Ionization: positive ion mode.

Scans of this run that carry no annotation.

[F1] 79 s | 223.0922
ProductMz | Intensity
145.967 | 7
154.943 | 6
200.967 | 5
220.068 | 10
223.094 | 100

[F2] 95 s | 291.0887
ProductMz | Intensity
97.062 | 10
115.060 | 6
116.060 | 7
123.044 | 16
124.050 | 6
133.095 | 6
139.038 | 100
147.045 | 10
148.049 | 8
161.058 | 15
166.048 | 5
167.020 | 6
179.041 | 6
179.070 | 9
207.082 | 6
209.998 | 15
210.072 | 9
235.068 | 12
250.093 | 6
268.044 | 5
269.040 | 10
272.166 | 6
273.075 | 8
282.989 | 7
291.086 | 23

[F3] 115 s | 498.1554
ProductMz | Intensity
87.043 | 38
133.048 | 36
137.056 | 31
140.984 | 34
145.044 | 26
153.052 | 24
160.992 | 31
181.088 | 26
185.080 | 100
189.054 | 33
209.084 | 28
215.028 | 33
281.106 | 40
287.015 | 24
299.103 | 36
309.062 | 25
313.053 | 24
356.982 | 28
368.919 | 34
369.118 | 27
416.033 | 26
432.086 | 25
436.095 | 28
439.476 | 36
445.294 | 26
465.860 | 73
493.194 | 47
498.150 | 70

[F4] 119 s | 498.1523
ProductMz | Intensity
126.068 | 23
133.040 | 21
139.011 | 15
161.013 | 24
167.035 | 15
168.076 | 20
171.083 | 20
175.082 | 19
182.061 | 19
185.079 | 85
186.083 | 23
223.056 | 20
251.123 | 16
263.082 | 18
281.095 | 20
300.959 | 33
303.072 | 22
308.107 | 15
345.046 | 18
366.694 | 17
373.099 | 18
382.034 | 22
403.094 | 23
416.252 | 20
442.167 | 16
471.108 | 26
480.932 | 18
498.150 | 100

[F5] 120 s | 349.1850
ProductMz | Intensity
125.061 | 8
137.058 | 7
153.056 | 21
165.946 | 5
170.050 | 4
184.080 | 6
185.080 | 92
186.081 | 9
209.074 | 6
216.976 | 5
219.023 | 5
249.942 | 3
272.920 | 6
286.891 | 5
294.107 | 9
295.181 | 3
305.003 | 5
309.028 | 8
311.059 | 4
312.060 | 5
349.186 | 100

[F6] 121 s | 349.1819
ProductMz | Intensity
139.037 | 2
153.051 | 6
169.021 | 2
185.081 | 16
187.085 | 3
211.072 | 1
213.084 | 2
239.079 | 2
247.051 | 2
257.013 | 2
261.022 | 3
286.087 | 3
288.033 | 2
293.120 | 1
306.989 | 2
315.139 | 2
321.032 | 2
335.896 | 1
340.000 | 3
349.183 | 100

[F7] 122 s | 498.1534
ProductMz | Intensity
133.053 | 29
134.996 | 21
170.994 | 32
185.076 | 86
186.087 | 22
197.086 | 39
247.043 | 28
269.061 | 33
270.030 | 29
278.063 | 45
282.990 | 35
303.121 | 25
307.991 | 38
308.066 | 25
309.163 | 26
313.066 | 26
317.075 | 25
321.906 | 21
322.065 | 39
339.109 | 27
342.134 | 32
352.319 | 26
409.117 | 28
416.996 | 24
430.916 | 21
445.011 | 22
453.944 | 100
464.971 | 28

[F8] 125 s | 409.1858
ProductMz | Intensity
123.041 | 8
156.009 | 8
186.990 | 5
232.852 | 5
286.995 | 6
303.055 | 10
321.211 | 4
324.018 | 7
339.023 | 5
339.218 | 6
343.009 | 5
343.098 | 5
349.151 | 5
350.020 | 5
351.139 | 7
359.249 | 6
365.170 | 6
391.178 | 4
407.234 | 5
409.185 | 100

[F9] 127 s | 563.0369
ProductMz | Intensity
98.968 | 5
140.988 | 5
237.026 | 4
241.987 | 5
244.093 | 5
269.972 | 5
271.026 | 6
290.010 | 6
293.013 | 100
293.066 | 5
294.019 | 16
295.004 | 15
295.104 | 5
295.155 | 4
296.009 | 7
307.118 | 4
403.039 | 4
406.065 | 5
411.044 | 5
471.291 | 6
483.023 | 4
487.036 | 5
498.927 | 4
515.599 | 8
549.373 | 5
556.307 | 6
560.681 | 5
561.187 | 7

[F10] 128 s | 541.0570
ProductMz | Intensity
94.065 | 5
116.030 | 3
155.066 | 4
156.011 | 30
157.011 | 8
193.015 | 4
249.085 | 4
250.011 | 3
253.996 | 3
270.033 | 4
271.032 | 100
272.032 | 14
272.097 | 4
272.715 | 4
312.148 | 4
314.988 | 4
325.991 | 3
346.959 | 5
362.993 | 5
364.057 | 4
366.001 | 5
376.053 | 6
430.360 | 4
463.115 | 4
472.919 | 4
498.496 | 5
500.075 | 5
539.160 | 4

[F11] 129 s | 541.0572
ProductMz | Intensity
109.049 | 3
156.011 | 29
161.027 | 3
161.059 | 2
255.088 | 3
269.135 | 2
271.031 | 100
272.032 | 19
273.032 | 7
274.158 | 2
275.027 | 3
290.222 | 2
291.004 | 4
291.074 | 3
315.051 | 3
331.070 | 3
341.023 | 2
343.129 | 3
345.002 | 4
422.120 | 4
450.709 | 3
458.988 | 3
491.187 | 5
501.101 | 3
503.004 | 3
511.134 | 3
539.157 | 4
539.276 | 3

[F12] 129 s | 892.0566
ProductMz | Intensity
108.041 | 5
156.013 | 22
270.922 | 6
271.034 | 56
273.029 | 10
314.991 | 5
331.951 | 5
333.000 | 5
340.028 | 6
375.882 | 5
471.504 | 5
475.993 | 6
491.477 | 5
526.456 | 5
535.005 | 5
540.004 | 13
596.399 | 5
602.032 | 6
622.029 | 100
623.030 | 31
624.035 | 6
643.890 | 6
654.106 | 5
657.855 | 5
726.621 | 5
759.150 | 6
807.132 | 6
812.926 | 6

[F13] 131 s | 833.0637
ProductMz | Intensity
246.921 | 2
253.955 | 3
270.985 | 3
271.028 | 2
273.965 | 2
293.013 | 100
294.016 | 21
295.015 | 9
310.994 | 3
334.038 | 2
412.967 | 2
421.012 | 2
422.085 | 2
424.946 | 2
435.038 | 2
519.959 | 2
562.949 | 3
563.039 | 25
565.001 | 3
566.068 | 2
567.156 | 3
571.625 | 4
581.368 | 2
654.520 | 2
655.963 | 4
670.108 | 2
703.157 | 2
719.022 | 2

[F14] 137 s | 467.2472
ProductMz | Intensity
112.993 | 10
168.086 | 5
181.053 | 9
194.937 | 7
211.123 | 7
222.951 | 6
232.068 | 6
240.942 | 7
272.992 | 8
283.072 | 5
283.161 | 6
345.131 | 7
358.038 | 8
367.066 | 8
368.709 | 8
387.081 | 6
412.138 | 11
423.102 | 8
427.128 | 11
433.082 | 6
435.144 | 6
447.029 | 6
467.242 | 100

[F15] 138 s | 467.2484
ProductMz | Intensity
117.051 | 8
141.043 | 6
181.049 | 7
186.081 | 8
227.125 | 9
265.919 | 7
271.077 | 12
272.934 | 8
272.997 | 8
283.123 | 8
290.981 | 10
292.979 | 10
307.113 | 7
307.176 | 11
317.061 | 7
319.054 | 9
328.990 | 9
335.014 | 8
340.063 | 10
371.731 | 10
400.155 | 11
412.997 | 10
416.134 | 9
421.660 | 7
464.033 | 7
465.234 | 11
465.412 | 7
467.248 | 100

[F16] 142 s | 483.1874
ProductMz | Intensity
116.995 | 12
127.004 | 10
137.051 | 8
153.117 | 7
181.051 | 7
192.076 | 8
207.018 | 8
237.020 | 6
259.081 | 9
265.093 | 12
285.102 | 9
298.052 | 7
321.230 | 10
323.133 | 8
350.111 | 8
373.144 | 8
380.042 | 7
382.085 | 9
386.064 | 7
386.115 | 6
392.116 | 8
401.436 | 13
411.042 | 7
424.086 | 7
424.382 | 9
483.187 | 100

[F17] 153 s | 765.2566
ProductMz | Intensity
167.067 | 2
186.046 | 2
269.105 | 3
275.053 | 3
310.091 | 3
353.104 | 5
357.148 | 2
360.964 | 3
362.026 | 4
365.960 | 4
391.113 | 4
427.292 | 3
440.141 | 3
446.445 | 2
458.081 | 2
461.089 | 4
544.575 | 4
557.445 | 5
589.717 | 3
603.203 | 16
604.105 | 2
604.216 | 10
605.225 | 4
622.012 | 3
701.206 | 3
753.041 | 4
759.531 | 3
765.261 | 100

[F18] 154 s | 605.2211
ProductMz | Intensity
145.046 | 7
176.101 | 6
210.888 | 5
229.993 | 8
244.035 | 7
250.125 | 8
251.127 | 7
284.075 | 6
307.001 | 5
314.997 | 6
368.918 | 7
390.943 | 6
397.122 | 6
399.693 | 5
401.294 | 6
409.983 | 6
410.108 | 9
419.036 | 6
496.069 | 8
498.137 | 9
505.655 | 6
512.520 | 6
526.724 | 6
528.700 | 8
591.205 | 7
602.695 | 7
603.205 | 12
605.225 | 100

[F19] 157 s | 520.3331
ProductMz | Intensity
129.050 | 19
177.106 | 43
191.105 | 18
206.988 | 45
211.136 | 19
219.103 | 61
242.945 | 25
262.973 | 41
277.137 | 22
281.003 | 19
287.959 | 18
305.923 | 26
330.012 | 22
343.170 | 29
363.181 | 24
390.667 | 25
392.036 | 32
392.413 | 24
394.974 | 26
402.107 | 20
417.964 | 28
425.965 | 24
432.015 | 30
439.046 | 22
488.979 | 26
503.293 | 60
505.314 | 24
520.336 | 100

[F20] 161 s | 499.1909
ProductMz | Intensity
185.076 | 7
199.060 | 7
204.912 | 8
208.084 | 8
211.030 | 10
215.893 | 10
222.044 | 7
239.015 | 12
282.020 | 6
285.006 | 7
301.059 | 9
303.127 | 7
325.099 | 7
343.077 | 7
346.101 | 9
347.041 | 8
384.136 | 7
384.909 | 7
387.098 | 8
391.009 | 9
395.179 | 8
445.060 | 8
456.542 | 7
461.180 | 7
478.967 | 6
496.171 | 8
497.157 | 10
499.194 | 100

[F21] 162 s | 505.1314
ProductMz | Intensity
140.046 | 5
201.038 | 6
209.026 | 6
212.878 | 4
213.183 | 6
217.130 | 6
236.973 | 4
248.000 | 5
249.142 | 4
253.878 | 5
269.955 | 4
294.041 | 4
302.131 | 5
303.085 | 5
307.087 | 4
314.944 | 7
325.106 | 7
333.053 | 4
341.037 | 5
357.121 | 4
367.182 | 4
381.114 | 5
385.196 | 4
418.039 | 4
426.324 | 4
428.083 | 6
503.118 | 7
505.135 | 100

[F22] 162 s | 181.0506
ProductMz | Intensity
110.039 | 8
155.038 | 5
159.046 | 9
159.064 | 12
170.026 | 10
174.018 | 6
181.049 | 100

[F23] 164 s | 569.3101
ProductMz | Intensity
104.107 | 8
206.084 | 6
206.999 | 6
223.046 | 8
268.168 | 6
295.155 | 6
301.167 | 6
311.025 | 7
338.934 | 11
342.063 | 6
345.065 | 6
388.892 | 8
395.057 | 7
396.965 | 6
410.998 | 6
413.180 | 6
417.984 | 6
418.832 | 6
427.015 | 7
461.091 | 7
462.088 | 7
485.095 | 6
508.038 | 7
520.273 | 6
524.584 | 9
566.370 | 6
567.104 | 8
569.316 | 100

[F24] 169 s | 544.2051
ProductMz | Intensity
134.068 | 50
137.059 | 74
160.989 | 50
251.122 | 43
280.885 | 43
285.140 | 87
291.095 | 48
296.135 | 50
309.166 | 41
313.156 | 72
319.029 | 91
334.048 | 46
342.079 | 43
345.173 | 48
366.974 | 43
383.113 | 39
386.127 | 41
395.098 | 50
432.962 | 41
433.196 | 54
440.990 | 70
442.918 | 46
453.986 | 39
472.806 | 39
498.487 | 48
501.227 | 100
503.599 | 43
506.083 | 41

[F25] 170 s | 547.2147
ProductMz | Intensity
137.063 | 6
197.082 | 6
219.049 | 7
247.110 | 7
252.074 | 6
256.011 | 5
268.067 | 7
268.992 | 6
283.092 | 5
295.062 | 6
337.103 | 7
339.104 | 5
350.906 | 5
370.091 | 6
383.126 | 9
389.082 | 9
404.107 | 5
427.019 | 9
428.158 | 7
445.105 | 6
474.656 | 5
491.270 | 5
499.578 | 5
517.540 | 10
544.205 | 5
545.170 | 6
545.208 | 10
547.218 | 100

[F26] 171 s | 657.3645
ProductMz | Intensity
253.994 | 4
267.157 | 4
276.937 | 7
300.014 | 4
300.171 | 5
309.164 | 5
313.115 | 4
315.963 | 4
324.236 | 6
337.164 | 4
345.060 | 4
373.214 | 4
410.119 | 6
416.049 | 6
443.106 | 7
446.063 | 4
450.906 | 4
471.163 | 4
472.860 | 4
473.067 | 5
486.583 | 6
515.513 | 4
529.598 | 5
554.486 | 6
578.477 | 5
578.664 | 6
648.909 | 6
657.371 | 100

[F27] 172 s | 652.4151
ProductMz | Intensity
133.084 | 100
181.044 | 85
211.205 | 85
213.095 | 59
225.074 | 61
241.090 | 80
250.906 | 66
251.046 | 61
283.005 | 63
307.144 | 54
328.015 | 71
345.091 | 59
374.384 | 66
375.043 | 78
381.054 | 54
386.934 | 93
421.145 | 88
430.011 | 63
460.855 | 76
480.204 | 56
484.473 | 54
489.106 | 68
510.892 | 54
517.181 | 78
529.313 | 59
536.176 | 83
591.390 | 61
622.022 | 63

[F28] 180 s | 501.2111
ProductMz | Intensity
107.049 | 3
149.915 | 3
161.126 | 3
224.005 | 3
256.938 | 2
270.054 | 3
281.011 | 4
301.177 | 3
305.060 | 3
319.060 | 3
320.862 | 2
323.157 | 3
329.142 | 3
337.091 | 3
338.080 | 3
372.135 | 6
394.167 | 2
422.063 | 3
426.071 | 3
441.885 | 3
445.516 | 4
450.156 | 2
453.093 | 3
455.274 | 3
475.120 | 4
498.188 | 6
498.697 | 11
501.212 | 100

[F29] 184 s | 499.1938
ProductMz | Intensity
101.060 | 5
124.992 | 4
148.990 | 5
181.048 | 5
184.071 | 3
185.101 | 4
223.045 | 3
247.928 | 4
249.132 | 4
269.032 | 5
281.108 | 4
281.154 | 4
283.069 | 4
295.169 | 4
297.966 | 3
301.167 | 4
311.121 | 3
335.272 | 5
373.846 | 4
380.062 | 5
427.227 | 4
429.152 | 4
470.059 | 4
489.389 | 5
496.233 | 5
496.707 | 7
497.676 | 5
499.191 | 100

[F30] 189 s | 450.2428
ProductMz | Intensity
91.076 | 6
99.996 | 6
133.087 | 14
145.047 | 8
195.022 | 9
209.120 | 14
212.057 | 7
213.037 | 7
221.005 | 10
256.055 | 8
267.091 | 11
277.020 | 6
292.074 | 7
297.147 | 6
298.673 | 7
303.119 | 6
318.966 | 6
334.246 | 7
367.043 | 6
385.116 | 10
385.166 | 7
389.032 | 10
404.031 | 12
415.981 | 7
420.991 | 8
439.259 | 9
447.756 | 9
450.246 | 100

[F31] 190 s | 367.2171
ProductMz | Intensity
111.920 | 19
121.102 | 25
158.923 | 25
167.105 | 19
185.080 | 19
187.118 | 26
193.052 | 30
199.185 | 24
201.051 | 19
227.026 | 19
239.130 | 29
243.736 | 21
244.062 | 25
251.124 | 100
258.865 | 22
258.940 | 19
263.055 | 19
273.139 | 19
275.043 | 18
282.025 | 19
293.128 | 26
308.115 | 20
309.168 | 64
313.172 | 25
321.134 | 27
349.200 | 34
357.107 | 24
365.201 | 86

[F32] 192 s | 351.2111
ProductMz | Intensity
99.041 | 8
151.039 | 8
151.095 | 6
167.072 | 15
177.104 | 7
181.127 | 10
188.005 | 9
231.051 | 11
236.042 | 12
240.049 | 6
249.115 | 7
250.097 | 8
254.936 | 8
257.001 | 5
259.109 | 7
269.915 | 9
281.014 | 9
284.153 | 9
298.923 | 7
305.945 | 14
311.017 | 14
329.119 | 6
333.182 | 5
333.224 | 6
341.106 | 9
349.161 | 20
351.213 | 100

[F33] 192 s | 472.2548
ProductMz | Intensity
185.052 | 4
193.062 | 4
199.086 | 6
214.025 | 4
222.988 | 5
246.136 | 4
249.112 | 4
264.023 | 7
270.863 | 4
276.142 | 4
278.091 | 5
283.117 | 5
283.162 | 4
296.035 | 4
298.108 | 4
304.981 | 6
307.009 | 5
334.171 | 4
383.087 | 4
394.059 | 6
410.043 | 4
429.082 | 5
460.057 | 5
469.242 | 4
469.741 | 5
470.248 | 8
470.293 | 7
472.254 | 100

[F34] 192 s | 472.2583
ProductMz | Intensity
144.077 | 5
166.089 | 4
177.102 | 6
184.003 | 3
196.088 | 6
233.973 | 4
243.108 | 5
261.003 | 4
273.084 | 6
284.999 | 4
287.924 | 4
302.067 | 3
321.957 | 4
339.054 | 5
353.105 | 3
363.010 | 4
378.938 | 4
387.013 | 3
389.122 | 3
421.035 | 4
426.023 | 3
431.314 | 4
463.402 | 4
469.247 | 13
469.750 | 4
470.254 | 4
470.295 | 5
472.259 | 100

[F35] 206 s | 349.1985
ProductMz | Intensity
111.083 | 7
149.010 | 9
155.069 | 9
164.081 | 11
167.002 | 6
171.092 | 6
202.956 | 6
204.018 | 8
214.912 | 5
220.092 | 8
220.931 | 6
242.983 | 10
253.040 | 7
263.057 | 6
267.062 | 10
268.133 | 6
275.178 | 5
277.092 | 10
290.033 | 7
294.963 | 7
317.115 | 7
320.983 | 6
329.008 | 11
331.192 | 6
337.988 | 6
339.073 | 6
347.188 | 7
349.199 | 100

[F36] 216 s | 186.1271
ProductMz | Intensity
75.025 | 10
79.021 | 7
98.972 | 14
114.959 | 5
126.062 | 5
127.094 | 17
131.023 | 7
144.043 | 6
162.007 | 6
162.989 | 8
163.115 | 100
163.944 | 7
174.067 | 15
174.976 | 6
181.124 | 19
186.131 | 23

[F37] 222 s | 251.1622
ProductMz | Intensity
83.084 | 9
107.078 | 6
137.057 | 7
140.951 | 5
141.088 | 4
163.006 | 7
167.106 | 5
169.108 | 6
191.077 | 5
200.096 | 11
200.971 | 5
204.994 | 4
208.968 | 6
232.126 | 6
233.050 | 4
234.155 | 6
234.996 | 7
235.137 | 8
241.057 | 5
249.138 | 4
251.164 | 100

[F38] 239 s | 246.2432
ProductMz | Intensity
107.086 | 6
138.999 | 8
144.981 | 6
156.037 | 7
180.103 | 5
183.136 | 8
184.074 | 9
193.062 | 11
227.112 | 8
228.241 | 5
235.113 | 9
246.240 | 100

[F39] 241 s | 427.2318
ProductMz | Intensity
119.037 | 7
134.929 | 7
140.892 | 8
151.113 | 7
191.145 | 9
209.123 | 9
221.060 | 5
233.141 | 9
245.936 | 7
250.140 | 10
260.953 | 7
277.148 | 8
302.969 | 9
344.956 | 7
358.938 | 6
374.462 | 7
387.222 | 6
405.953 | 10
411.083 | 9
412.270 | 10
425.153 | 9
425.206 | 12
427.234 | 100

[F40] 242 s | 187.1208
ProductMz | Intensity
110.962 | 6
125.987 | 4
126.999 | 9
127.088 | 7
163.114 | 4
163.962 | 6
164.063 | 8
165.065 | 7
169.996 | 8
176.020 | 6
181.951 | 9
187.123 | 100

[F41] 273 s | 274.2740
ProductMz | Intensity
171.943 | 6
177.083 | 8
199.064 | 7
211.065 | 4
215.029 | 9
216.989 | 4
222.932 | 13
234.988 | 11
237.054 | 6
239.053 | 5
239.998 | 8
246.099 | 11
247.987 | 6
251.055 | 10
251.091 | 7
254.964 | 6
256.256 | 5
257.264 | 5
274.276 | 100

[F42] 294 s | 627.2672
ProductMz | Intensity
107.088 | 10
163.073 | 8
195.028 | 9
227.061 | 10
229.926 | 11
245.936 | 8
246.915 | 7
271.165 | 11
289.957 | 7
291.959 | 8
307.059 | 8
322.985 | 8
331.956 | 7
373.126 | 9
385.132 | 9
392.066 | 7
414.244 | 10
428.809 | 8
453.198 | 9
479.983 | 8
489.060 | 9
540.015 | 10
540.978 | 8
542.013 | 7
555.027 | 8
591.318 | 8
624.031 | 100
627.272 | 32

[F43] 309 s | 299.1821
ProductMz | Intensity
82.066 | 6
120.031 | 12
157.066 | 5
162.048 | 7
181.028 | 9
197.133 | 8
201.996 | 10
239.239 | 8
243.009 | 8
246.904 | 8
261.222 | 6
275.038 | 7
286.110 | 8
287.104 | 10
288.176 | 7
292.019 | 5
297.272 | 9
297.289 | 13
299.183 | 100

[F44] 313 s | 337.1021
ProductMz | Intensity
133.068 | 15
140.971 | 6
150.081 | 7
186.948 | 5
190.951 | 7
230.993 | 11
237.016 | 6
258.035 | 11
262.178 | 13
265.929 | 8
267.123 | 6
275.023 | 6
282.002 | 7
283.102 | 5
288.098 | 11
293.211 | 8
294.057 | 6
302.049 | 11
303.044 | 10
309.066 | 7
315.049 | 6
335.147 | 6
335.195 | 12
335.223 | 22
337.102 | 100

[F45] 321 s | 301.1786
ProductMz | Intensity
99.012 | 8
100.089 | 9
113.962 | 7
133.084 | 9
157.098 | 8
159.111 | 7
176.935 | 9
211.152 | 7
217.072 | 9
233.985 | 8
240.916 | 9
243.044 | 8
245.066 | 6
254.193 | 13
255.028 | 6
257.014 | 10
266.109 | 10
273.008 | 11
281.112 | 8
283.085 | 6
284.296 | 6
285.295 | 7
289.295 | 6
291.141 | 7
297.105 | 15
299.161 | 8
299.179 | 15
301.177 | 100

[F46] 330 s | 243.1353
ProductMz | Intensity
86.059 | 12
98.971 | 6
114.916 | 5
156.172 | 7
172.892 | 5
196.153 | 5
200.090 | 7
209.961 | 7
225.111 | 6
241.146 | 5
243.137 | 100

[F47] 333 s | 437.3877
ProductMz | Intensity
79.059 | 8
156.986 | 10
157.095 | 28
189.110 | 9
195.060 | 9
205.052 | 13
216.050 | 11
216.120 | 7
216.142 | 7
246.958 | 7
255.084 | 11
277.001 | 8
285.196 | 8
300.000 | 7
313.113 | 7
328.066 | 9
354.183 | 9
370.070 | 8
382.294 | 7
394.944 | 13
404.692 | 11
410.110 | 7
413.020 | 10
413.049 | 7
435.286 | 14
435.333 | 14
435.367 | 18
437.385 | 100

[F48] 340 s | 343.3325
ProductMz | Intensity
83.086 | 8
118.085 | 7
129.072 | 6
132.987 | 9
148.899 | 9
154.991 | 8
163.113 | 6
189.005 | 7
193.089 | 8
212.892 | 7
236.990 | 7
268.931 | 6
270.140 | 7
274.019 | 6
282.284 | 90
283.279 | 13
284.293 | 16
297.223 | 8
301.008 | 8
305.246 | 7
307.265 | 6
325.265 | 6
326.168 | 9
326.267 | 8
326.310 | 7
327.304 | 14
341.261 | 12
343.336 | 100

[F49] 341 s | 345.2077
ProductMz | Intensity
143.056 | 7
151.146 | 9
155.107 | 13
160.119 | 6
171.018 | 5
189.116 | 6
200.988 | 6
215.046 | 7
230.006 | 7
238.938 | 7
245.982 | 9
282.281 | 100
283.282 | 22
284.287 | 14
288.963 | 8
295.145 | 5
306.965 | 6
333.109 | 7
343.150 | 8
343.190 | 7
343.332 | 63

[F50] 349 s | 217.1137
ProductMz | Intensity
85.962 | 46
126.999 | 49
134.043 | 100
153.049 | 61
163.028 | 56
169.953 | 41
193.001 | 61

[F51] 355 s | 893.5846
ProductMz | Intensity
154.119 | 9
167.021 | 7
212.916 | 7
230.928 | 10
247.108 | 8
248.085 | 9
254.895 | 9
261.053 | 7
402.073 | 8
423.908 | 7
517.167 | 11
528.114 | 7
597.310 | 8
599.206 | 10
600.062 | 7
607.142 | 10
612.998 | 7
642.505 | 7
674.968 | 11
692.420 | 12
729.430 | 7
761.445 | 7
777.540 | 7
801.084 | 7
832.060 | 8
847.979 | 7
890.782 | 7
893.578 | 100
